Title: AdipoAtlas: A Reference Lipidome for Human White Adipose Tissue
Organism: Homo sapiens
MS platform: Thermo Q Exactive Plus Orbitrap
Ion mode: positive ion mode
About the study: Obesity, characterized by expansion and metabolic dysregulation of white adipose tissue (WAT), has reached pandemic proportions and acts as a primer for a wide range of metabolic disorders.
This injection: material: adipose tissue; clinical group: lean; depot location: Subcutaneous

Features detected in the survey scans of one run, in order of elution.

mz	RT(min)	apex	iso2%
224.063	0.07	4.0e6	-
149.023	0.07	7.3e5	-
208.043	0.07	4.9e5	-
113.060	0.08	6.4e5	-
129.091	0.11	8.2e5	-
100.076	0.12	1.5e6	-
109.029	0.12	7.3e5	-
127.112	0.12	6.2e5	-
297.082	0.14	4.9e6	12
100.076	0.14	2.8e6	-
214.085	0.14	2.3e6	-
214.095	0.14	1.5e6	-
129.091	0.14	1.4e6	-
149.023	0.14	1.3e6	-
299.062	0.14	1.2e6	-
298.082	0.14	1.0e6	6
208.043	0.14	8.9e5	-
111.044	0.14	8.6e5	-
111.081	0.14	7.9e5	-
115.039	0.14	7.9e5	-
127.075	0.14	7.5e5	-
226.060	0.14	5.2e5	-
170.027	0.15	1.4e6	5
113.060	0.15	1.2e6	-
115.076	0.15	7.6e5	-
127.039	0.15	7.4e5	-
101.024	0.16	1.0e6	-
126.023	0.17	1.4e6	-
207.032	0.17	5.6e5	-
214.070	0.18	1.6e6	-
215.089	0.18	1.3e6	-
214.085	0.20	1.0e6	-
125.096	0.20	7.0e5	-
160.023	0.21	1.3e6	-
214.085	0.24	1.2e6	-
109.102	0.24	7.5e5	-
224.063	0.27	4.0e6	-
100.076	0.27	1.7e6	-
123.117	0.27	6.9e5	-
115.076	0.27	5.5e5	-
